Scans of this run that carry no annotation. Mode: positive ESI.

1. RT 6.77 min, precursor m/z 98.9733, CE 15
<pre>
56.701 <45>
59.015 <85>
60.291 <35>
60.437 <59>
60.486 <59>
61.626 <71>
64.660 <100>
70.348 <29>
73.731 <39>
79.271 <29>
93.056 <46>
</pre>

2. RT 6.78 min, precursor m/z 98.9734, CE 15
<pre>
58.247 <100>
71.615 <48>
79.039 <97>
80.295 <48>
81.001 <28>
81.475 <54>
81.773 <67>
83.467 <29>
84.496 <71>
87.288 <42>
88.012 <61>
88.784 <39>
95.764 <93>
</pre>

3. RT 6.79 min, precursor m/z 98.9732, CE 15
<pre>
52.478 <25>
59.945 <50>
60.996 <25>
62.662 <36>
65.664 <67>
69.646 <41>
80.803 <45>
90.489 <100>
</pre>

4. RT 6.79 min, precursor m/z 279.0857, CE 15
<pre>
106.062 <9>
128.056 <9>
141.066 <5>
145.014 <5>
154.076 <6>
173.048 <4>
174.050 <4>
183.031 <14>
198.902 <6>
201.038 <52>
201.044 <62>
202.040 <15>
202.046 <20>
252.804 <10>
279.086 <100>
</pre>

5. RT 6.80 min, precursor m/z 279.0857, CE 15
<pre>
77.036 <8>
94.063 <4>
119.056 <7>
122.056 <6>
129.069 <5>
130.070 <6>
153.066 <9>
158.961 <6>
162.080 <6>
168.062 <8>
171.034 <8>
173.044 <4>
174.047 <6>
201.042 <77>
202.047 <9>
205.104 <8>
240.986 <11>
267.223 <5>
279.087 <100>
</pre>

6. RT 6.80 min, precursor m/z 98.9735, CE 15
<pre>
61.947 <29>
62.077 <32>
62.985 <100>
79.111 <36>
</pre>

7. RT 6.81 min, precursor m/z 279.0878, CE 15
<pre>
96.005 <8>
126.974 <12>
127.045 <5>
147.033 <6>
147.982 <6>
149.019 <6>
173.050 <7>
198.816 <5>
201.040 <100>
202.045 <18>
244.235 <5>
244.816 <19>
</pre>

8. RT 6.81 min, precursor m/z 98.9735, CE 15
<pre>
54.279 <100>
</pre>

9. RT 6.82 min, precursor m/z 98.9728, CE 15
<pre>
52.460 <55>
58.030 <45>
58.225 <33>
66.803 <64>
87.477 <26>
93.116 <100>
</pre>

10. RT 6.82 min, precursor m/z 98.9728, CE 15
<pre>
58.633 <100>
62.679 <89>
</pre>

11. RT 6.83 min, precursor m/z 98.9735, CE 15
<pre>
50.976 <39>
70.015 <32>
72.891 <37>
80.105 <100>
96.857 <41>
</pre>

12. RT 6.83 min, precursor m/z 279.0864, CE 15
<pre>
95.002 <20>
124.098 <5>
129.066 <10>
147.028 <5>
153.101 <5>
171.108 <16>
173.043 <6>
173.050 <10>
180.028 <7>
181.015 <5>
183.223 <7>
195.194 <5>
201.039 <53>
201.043 <100>
201.880 <5>
202.043 <14>
202.121 <11>
203.044 <23>
279.090 <17>
</pre>

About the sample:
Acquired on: Waters SYNAPT G2-S
